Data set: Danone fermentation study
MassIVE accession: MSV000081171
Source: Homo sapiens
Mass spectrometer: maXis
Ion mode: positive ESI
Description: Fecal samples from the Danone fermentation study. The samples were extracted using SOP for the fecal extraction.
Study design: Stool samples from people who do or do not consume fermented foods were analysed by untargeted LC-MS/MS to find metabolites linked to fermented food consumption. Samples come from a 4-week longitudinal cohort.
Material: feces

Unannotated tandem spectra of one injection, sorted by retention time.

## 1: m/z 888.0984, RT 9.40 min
Top:
117.0903; 888.1089; 215.1460
High:
175.1312; 679.4637; 233.1737; 621.4213; 737.4995; 447.2962; 157.1228; 186.1255; 87.0455; 795.5500; 273.1844; 159.1395; 563.3776; 244.1686; 331.2277; 302.2076; 885.1255; 99.0801
Mid:
505.3351; 853.5923; 101.0948; 115.0738; 360.2476; 206.1394; 371.2430; 885.6226; 622.4133; 349.2633; 854.5839; 389.2517; 270.7086; 738.5175; 291.2182

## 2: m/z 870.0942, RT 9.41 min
Top:
870.0941; 87.0448
High:
117.0890; 850.0685; 175.1314; 849.5867; 99.0794
Mid:
867.6259; 612.9136; 765.4981; 81.0306; 868.1433; 186.1279; 496.8327; 621.4407; 145.0832; 389.2514; 157.1261; 670.4656; 447.3101; 792.0098; 108.0880; 115.0742; 309.2862; 868.1048; 166.1251; 642.4155; 707.4635; 244.1590; 235.1577; 402.9449; 639.1301; 207.1172; 542.3321; 310.2838; 311.2992

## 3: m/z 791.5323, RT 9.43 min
Top:
791.5325
High:
789.5586; 87.0439
Mid:
157.1213; 789.0499; 175.1338; 99.0797; 787.5764; 206.1370; 115.0740; 227.1959; 291.2210; 322.2239; 747.4430; 235.1668; 313.1882; 293.2116; 753.2587; 789.9840; 117.0924; 448.2363; 749.4984; 101.0992; 115.1089; 323.9038; 371.2419; 489.2757; 705.9285; 337.1051; 446.2414; 789.9259; 80.0525; 215.1651; 331.2475; 233.1785; 540.5396

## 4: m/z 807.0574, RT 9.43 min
Top:
807.0623
Mid:
805.5234; 337.1028; 804.5727; 803.6191; 805.0771; 117.0938; 99.0817; 331.7540; 803.5373; 291.1958; 295.1786; 487.3137; 763.4648; 727.9408; 400.7567; 228.1436; 571.3472; 698.4724; 100.0424; 119.0956; 261.1306; 291.7078; 760.9724; 795.9885; 190.9020; 313.2090; 737.4895; 727.5284; 244.1649; 445.2701; 597.6268; 323.2674; 351.2454; 206.8823; 301.7126

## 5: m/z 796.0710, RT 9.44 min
Top:
793.4880; 792.0392; 792.5455
High:
794.4963; 793.0461; 227.1996
Mid:
235.1591; 87.0437; 791.5254; 99.0799; 157.1198; 115.0764; 747.4946; 689.4421; 794.5494; 367.3179; 291.2141; 729.0010; 793.3761; 81.0286; 525.8757; 611.4108; 157.0656; 455.2404; 181.1153; 747.5342; 245.0858; 545.3704; 753.2704; 793.8043; 748.4885; 737.3102; 215.1366; 300.0627; 793.9946; 216.9650

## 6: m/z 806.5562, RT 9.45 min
Top:
806.5584
Mid:
804.5788; 802.8826; 804.0884; 802.6081; 157.1205; 99.0777; 803.6109; 175.1340; 727.9803; 244.1715; 727.4702; 229.1429
Low:
87.0426; 701.4705; 132.1028; 160.9887; 370.2749; 287.1985; 749.1490; 438.7509; 679.1473; 235.1664; 767.5424; 81.0315; 115.1134; 125.0624; 203.1240; 258.1540; 291.2122; 598.2897; 764.5060; 177.1158; 331.7251; 397.3861; 279.2026

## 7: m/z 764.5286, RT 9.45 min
Top:
764.5272
Mid:
762.8748; 762.5424; 117.0925; 763.0089; 525.3510; 101.0717; 99.0793; 101.0953; 175.1306
Low:
115.0771; 267.1759; 438.2941; 447.2938; 506.3315; 87.0422; 389.2568; 331.2125; 496.8272; 737.5435; 363.9178; 679.4601; 409.2659; 302.2103; 737.5043; 344.9140; 554.8796; 584.3920; 157.1220; 325.2158

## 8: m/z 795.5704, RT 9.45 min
Top:
792.0330; 791.5381
High:
792.5327; 793.4931
Mid:
793.0363; 235.1577; 99.0794; 227.2009; 157.1215; 233.1758; 293.2056; 175.1326; 81.0312; 190.9086; 177.1199; 206.1361; 747.4752; 87.0427; 448.3083; 157.1039; 291.1978; 353.2330; 792.6542; 793.3987; 329.1958; 443.3816; 792.7067; 330.2127; 457.3090; 792.3829; 117.0906; 365.1407; 791.0281; 527.3574; 768.5406; 769.0293

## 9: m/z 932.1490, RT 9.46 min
Top:
932.1482
High:
930.6372
Mid:
929.6597; 929.1682; 337.1004; 175.1356; 880.9489; 795.5521; 930.1565; 903.1288
Low:
563.3813; 409.2715; 928.1480; 506.3264; 117.0903; 880.6184; 845.0840; 487.3227; 880.2821; 927.6297; 621.3752; 99.0794; 186.1238; 928.6699; 930.4332; 775.5900; 129.0414; 203.1281; 929.9316; 928.9765; 930.0389; 197.0237; 308.2539; 835.4141; 886.1412; 274.9518

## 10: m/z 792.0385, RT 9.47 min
Top:
792.0361
High:
789.5549; 157.1207
Mid:
99.0795; 789.0502; 790.0499; 264.1836; 206.1420; 768.5368; 788.0571; 115.0763; 190.9048; 175.1353; 788.5363; 262.1973; 227.1941; 81.0303; 445.2892; 740.0033; 235.1624
Low:
293.2022; 87.0438; 117.0883; 621.4158; 337.0912; 788.2206; 622.4462; 210.1257; 387.2289; 445.2375; 671.1794; 233.1729; 447.3088; 748.4955; 768.2468

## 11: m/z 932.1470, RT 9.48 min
Top:
932.1465
Mid:
930.6424; 929.6710; 929.1700; 930.1712
Low:
117.0917; 844.5895; 621.4252; 880.5887; 677.4341; 881.2855; 331.2293; 340.2333; 929.0952; 797.5488; 928.6666; 930.5608; 795.5519; 244.1667; 894.1178; 271.1877; 680.4578; 880.9156; 902.6165; 390.2522; 674.4434; 157.1279; 170.0908; 337.0980; 447.2927; 928.2073; 101.0734; 234.1729; 352.2560; 460.9939; 642.4353

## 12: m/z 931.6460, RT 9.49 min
Top:
931.6440
Mid:
929.6641; 929.1674
Low:
117.0907; 795.5356; 737.5131; 928.6519; 880.6201; 563.3832; 621.4134; 853.5840; 99.0813; 337.0988; 927.6401; 175.1363; 564.3939; 186.1251; 87.0447; 331.2138; 505.3470; 387.2359; 447.2913; 928.1827; 234.1747; 622.4171; 735.4974; 844.5827; 911.6144; 233.1724; 619.4034; 157.1202; 562.3672; 880.2739; 901.6121; 679.4567; 895.7416

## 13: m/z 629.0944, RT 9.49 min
Top:
629.0955
Mid:
186.1239; 117.0923; 99.0811; 447.2987
Low:
438.2872; 627.4539; 325.2181; 273.1834; 208.9065; 215.1439; 495.3103; 371.2336; 389.2462; 247.8245; 441.3238; 496.3346; 190.9015; 225.1734; 255.1601; 344.9040; 87.0423; 81.0303; 545.3732; 371.7458

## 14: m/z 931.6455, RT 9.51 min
Top:
931.6467
Mid:
929.6666; 929.1696
Low:
563.3759; 621.4288; 99.0802; 928.6721; 737.4998; 447.2861; 679.4621; 233.1758; 157.1235; 929.5648; 853.5812; 215.1447; 680.4480; 880.2539; 927.7129; 175.1340; 389.2554; 115.0737; 880.6124; 235.1592; 505.3384; 622.4198; 928.1641; 503.3343; 843.5634; 912.6188; 922.1757; 273.1888; 677.4417; 796.5499; 81.0310; 87.0435; 662.4822

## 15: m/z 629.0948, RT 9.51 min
Top:
629.0960
Mid:
117.0908; 438.2896; 186.1215
Low:
99.0798; 621.4159; 244.1671; 389.2364; 233.1685; 267.1735; 563.3693; 603.4067; 390.2698; 166.1250; 447.2896; 215.1485; 438.7812; 175.1322; 190.8984; 445.2751; 506.3359; 325.2143; 467.3021; 486.3222; 627.1232

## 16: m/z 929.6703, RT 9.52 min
Top:
929.6729
High:
621.4141; 175.1314
Mid:
447.2943; 737.5063; 505.3405; 679.4656; 389.2520; 563.3821; 927.1895; 117.0914; 445.2742; 99.0795; 186.1250; 115.0768; 622.4472; 911.6302; 795.5510; 159.1391; 448.2956; 331.2181; 738.5151; 926.6851; 927.7058; 853.5697; 273.1680; 880.6084; 854.5926; 506.3458; 851.5692; 920.5848; 561.3701; 387.2398; 920.6376; 313.1925; 564.3766

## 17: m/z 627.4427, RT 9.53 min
Top:
190.9027; 621.4138; 186.1246; 117.0934; 273.1889; 175.1276; 505.3305; 81.0322; 99.0812
High:
437.7805; 563.3762; 267.1743; 247.8306; 331.2143; 215.1477; 228.8128; 506.3497; 389.2451; 447.2839; 248.1653; 115.0744; 625.5023; 438.7905; 87.0437

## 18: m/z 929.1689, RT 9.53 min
Top:
929.1689
Mid:
621.4130; 926.6880; 563.3735; 737.5046; 505.3360; 679.4607; 795.5386; 175.1312; 99.0793; 389.2510; 447.2899; 927.1819; 911.6220; 233.1714; 738.5045; 622.4308; 81.0327; 244.1664; 117.0903; 853.5925; 503.3155; 561.3522; 912.6312; 331.2116; 920.6691; 680.4594; 115.0760; 925.6567; 564.3831; 215.1450; 371.2453; 793.5403; 844.5794; 291.2233

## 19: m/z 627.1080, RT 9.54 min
Top:
447.2915; 186.1252; 81.0321; 267.1783; 117.0904; 389.2540; 505.3296
High:
244.1659; 175.1338; 215.1423; 467.3058; 157.1197; 563.3728; 496.3259; 306.2003; 621.4185; 497.3354; 313.1937; 286.8607; 554.3704; 561.3600; 325.2205; 137.1059

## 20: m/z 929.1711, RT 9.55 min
Top:
929.1650
Mid:
737.5093; 621.4177; 679.4634; 795.5466; 563.3698; 447.2902; 117.0895; 796.5494; 175.1354; 87.0443; 505.3331; 157.1213; 921.1584; 926.6839; 927.2042; 853.5797; 680.4596; 738.4860; 854.5844; 911.6309; 159.1373; 389.2541; 564.3800; 448.2945; 115.0746; 337.1028; 99.0812; 623.4240; 622.4232; 506.3368

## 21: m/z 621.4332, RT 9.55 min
Top:
619.3700; 117.0904
High:
380.2516; 247.8304; 233.1740; 619.4368; 438.2903; 447.2982; 99.0800; 215.1407; 81.0315; 467.8081; 618.7360; 248.1684; 389.2471; 244.1691; 467.3049; 190.9005; 563.3849; 409.2680; 186.1254; 175.1329
Mid:
306.2061; 108.0831; 409.7684; 619.0870; 157.1227; 371.2410; 228.8160; 267.1729; 302.2144; 619.7440; 286.8607; 215.1616; 573.3594; 505.3275

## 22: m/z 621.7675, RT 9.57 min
Top:
267.1755; 619.3630; 117.0892; 186.1239; 99.0793
High:
619.4300; 81.0297; 467.3112; 389.2426; 447.2862; 247.8334; 438.2894; 233.1741; 467.8027; 215.1466; 618.7458; 215.1613; 563.3850; 175.1337; 619.0724; 409.2660; 505.3310; 325.2166; 248.1645; 438.7900; 371.2393; 291.2134
Mid:
286.8541; 525.3439; 505.2904; 137.1070; 372.2408; 409.7687; 351.2299; 331.2098; 618.0797

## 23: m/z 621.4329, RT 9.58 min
Top:
619.3666; 117.0901
High:
247.8334; 81.0308; 438.2857; 186.1241; 619.0786; 215.1431; 228.8143; 409.2666; 233.1750; 447.2929; 99.0794; 175.1324; 244.1689; 273.1882; 380.2487; 505.3342
Mid:
101.0939; 467.3005; 563.3831; 618.7507; 302.2085; 206.1391; 267.1734; 389.2508; 351.2316; 248.1662; 439.2952; 496.3244; 157.1013; 255.1594; 618.4156; 313.1935; 429.2841; 448.2966

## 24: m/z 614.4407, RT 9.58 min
Top:
108.0866; 137.1054; 175.1334
High:
611.3969; 117.0904; 233.1716; 215.1469; 87.0462; 99.0785; 447.2846; 157.1202; 612.4076; 612.9078
Mid:
244.1635; 389.2452; 273.1849; 563.3804; 611.8779; 195.8087; 505.3391; 186.1188; 398.2760; 166.1257; 611.4893; 115.0756; 117.0721; 206.1358; 599.4297; 118.0960; 612.4695; 612.5123; 165.9251; 302.2155; 365.1312; 227.1138

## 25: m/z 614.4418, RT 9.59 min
Top:
108.0852; 175.1337; 117.0896
High:
166.1251; 611.3889; 611.8861; 215.1486; 233.1729; 195.8071; 186.1241; 505.3338; 447.3000; 87.0424; 195.1466; 101.0952; 612.4015
Mid:
115.0738; 157.1230; 81.0311; 99.0831; 611.4869; 273.1841; 429.2747; 302.2071; 133.0838; 137.1021; 331.2116; 423.7224; 224.1693; 563.3785; 177.1196; 185.1114; 350.2625; 187.1278; 204.1556; 107.9662

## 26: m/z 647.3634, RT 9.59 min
Top:
337.1049
High:
647.3677
Mid:
338.1102
Low:
383.0465; 196.1522; 481.2979; 239.8051; 365.1360; 603.4034; 244.1663; 645.4989; 291.1524; 645.4222; 587.3171

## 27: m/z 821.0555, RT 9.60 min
Top:
821.0528
High:
764.5289
Mid:
818.0798; 818.5907; 337.1021; 764.8618; 797.5581; 764.1978; 798.0615; 799.0507; 177.1192; 195.8017; 819.0739; 817.6379; 189.1356; 817.8310; 765.1927; 445.3506; 293.2008; 387.2462; 769.8675
Low:
603.3971; 765.5262; 818.2593; 819.4286; 206.1430; 264.8537; 805.4837; 101.0640; 574.8973; 763.6857; 805.9055; 144.0750; 235.1625; 301.9004; 817.5109

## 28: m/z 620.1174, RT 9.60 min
Top:
81.0316; 247.8312; 186.1222; 331.2214; 438.2896; 117.0894; 175.1322; 244.1648; 447.2835; 380.2500; 215.1439
High:
467.3075; 108.0845; 273.1868; 409.2519; 248.1616; 302.2081; 505.3355; 496.3300; 380.7534; 157.1239; 409.7707; 563.3717; 137.1049; 389.2553; 573.3607; 197.1122; 467.8128; 322.2042; 506.3265; 233.1770; 351.2270; 157.1028; 617.3977; 545.3675; 612.9158

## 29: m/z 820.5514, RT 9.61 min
Top:
820.5548
High:
818.0763
Mid:
818.5763; 764.1880; 764.8542; 157.1208; 337.1074; 764.5280; 816.5577; 798.5490; 762.8655; 206.1443; 175.1332; 798.0494; 235.1645; 117.0899; 817.5538
Low:
817.6243; 818.0046; 101.0975; 603.4070; 740.0093; 158.1646; 765.1980; 371.2253; 378.4527; 215.1635; 81.0294; 100.0866; 816.0623; 199.9942; 291.2358; 765.5250; 817.1409; 401.9377; 637.7773

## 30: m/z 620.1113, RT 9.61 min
Top:
117.0901; 247.8311; 447.2932; 389.2548; 175.1294; 244.1667
High:
81.0305; 273.1842; 313.2012; 467.3120; 409.7701; 215.1464; 342.2228; 248.1675; 380.2506; 617.4100; 496.3343; 445.2751; 267.1795; 409.2621; 390.2545; 545.3828; 228.8206; 554.3758; 448.3047; 157.1164; 603.4160; 87.0424
Mid:
157.1046; 187.1283; 233.1773; 503.3130; 524.3380; 380.7483; 525.8544; 229.1546

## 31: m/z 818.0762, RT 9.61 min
Top:
815.0399; 815.5659
High:
814.5389; 816.0717; 818.0775; 816.5692; 99.0791; 338.1124; 175.1325; 764.8648
Mid:
798.0549; 814.4769; 797.5482; 764.1967; 353.2268; 763.0261; 765.8607; 765.2191; 206.1354; 815.6518; 331.7301; 764.5166; 783.0781; 365.1314; 805.3711; 469.9656; 487.3136; 783.4055; 87.0453; 290.7274; 215.1376; 251.2319; 763.8399; 814.3399; 267.1770; 645.0005

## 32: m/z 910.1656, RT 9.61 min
Top:
117.0904; 175.1329
High:
233.1753; 115.0739; 101.0951; 291.7244; 157.1229
Mid:
166.1248; 262.1975; 349.2601; 146.1097; 176.1362; 291.2110; 416.3130; 337.1004; 475.2802; 99.0782; 425.3104; 271.2010; 108.0859; 483.3608; 309.2195; 417.2446; 262.7154; 906.5467; 87.0429; 159.1355; 610.9133; 292.2234; 581.4191; 650.4214; 290.1758; 320.2388; 448.2889; 907.6020; 591.3641

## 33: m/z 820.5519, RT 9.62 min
Top:
820.5486
Mid:
818.0765; 818.5795; 764.1963; 764.8614; 157.1210; 764.5236; 99.0788; 765.8589; 175.1315; 797.5563
Low:
206.1423; 117.0856; 765.2004; 215.1626; 817.6237; 816.5447; 817.5643; 816.0445; 429.2939; 190.9019; 101.0695; 235.1538; 768.5187; 195.1486; 349.2654; 371.2465; 818.6520; 798.0569; 799.5297; 816.1726; 814.8409; 559.3996; 337.1046

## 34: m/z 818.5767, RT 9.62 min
Top:
816.0558; 815.5610; 815.0387; 337.1068
High:
814.5319; 797.5538; 764.2018; 816.5874; 99.0782; 816.5463; 764.8669; 765.1836
Mid:
322.2215; 233.1757; 817.0551; 175.1308; 768.5261; 101.0973; 764.5204; 798.0608; 815.9441; 87.0447; 459.3317; 813.2097; 197.1163; 506.3622; 115.0734; 273.2058; 279.1979; 533.3398; 338.1086; 469.3108; 157.1209; 815.8385; 527.3691; 797.4697

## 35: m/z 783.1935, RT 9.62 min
Top:
783.1974
High:
781.5405; 781.2034; 87.0438
Mid:
780.5237; 779.5273; 445.2310; 780.9330; 698.4589; 563.3726; 99.0840; 206.1431; 780.2181; 305.8773; 380.7574; 337.1062; 661.4503; 779.9058; 389.2387; 776.5277; 737.4975; 765.6049; 774.5308

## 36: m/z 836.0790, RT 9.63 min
Top:
836.0733
High:
833.6012
Mid:
834.1055; 783.5170; 81.0327; 337.1049; 833.0997; 117.0917; 787.0502; 756.5168; 677.4357; 229.1486; 783.1921; 175.1332; 101.0957; 235.1628; 832.6083; 261.1109; 302.2126; 795.5677; 557.3527; 389.2521; 670.4543; 782.8555; 338.1093; 545.3660; 157.1238; 287.1953; 783.8475; 87.0482; 783.8940; 781.7904

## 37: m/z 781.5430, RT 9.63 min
Top:
781.5372; 779.5202; 87.0425
High:
779.8975; 313.1996; 337.1031; 101.0709; 612.4165; 102.0995; 621.4159; 763.0375; 779.0303; 81.0318; 342.9202; 287.1868; 365.1316; 496.3283; 117.0885; 175.1326; 203.1244; 447.2921; 778.5023

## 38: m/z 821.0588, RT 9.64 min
Top:
821.0547
High:
818.0828; 818.5711
Mid:
819.0829; 797.5523; 764.5203; 235.1638; 157.1234; 764.8609; 798.0547; 99.0811; 215.1640; 764.2031
Low:
765.5302; 206.1428; 337.1154; 763.8421; 264.1802; 817.1376; 818.7422; 365.1369; 769.0250; 765.1622; 800.0326; 528.3665; 818.8226; 142.9371; 818.5004; 401.1903; 469.3063; 703.7460; 222.0482; 273.1858; 319.7507; 282.2076; 790.5153

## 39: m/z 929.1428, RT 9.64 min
Top:
679.4606; 563.3783; 621.4172; 795.5436; 117.0903; 505.3391; 87.0444; 175.1314; 927.1927; 389.2508
High:
737.4997; 447.3069; 926.6917; 157.1183; 907.6185; 796.5455; 853.5863; 99.0816; 908.1171; 448.2980; 81.0315; 908.6304; 273.1843; 681.4872; 793.5309; 564.3761; 719.5008; 233.1783; 115.0730; 854.5836
Mid:
911.6194; 622.4120; 909.1206; 735.4832; 680.4799

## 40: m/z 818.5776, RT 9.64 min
Top:
815.0354; 815.5629; 816.0605
High:
818.5725; 814.5392; 816.5700; 157.1227
Mid:
764.8568; 815.2095; 764.2021; 764.5126; 815.6475; 798.5596; 203.1263; 768.5294; 365.1297; 158.1270; 735.2343; 797.5785; 77.0915; 798.0597; 814.6332; 814.8697; 766.1879; 791.5524; 99.0832; 601.4157; 813.4491; 88.0828; 231.0544; 737.5074; 101.0605
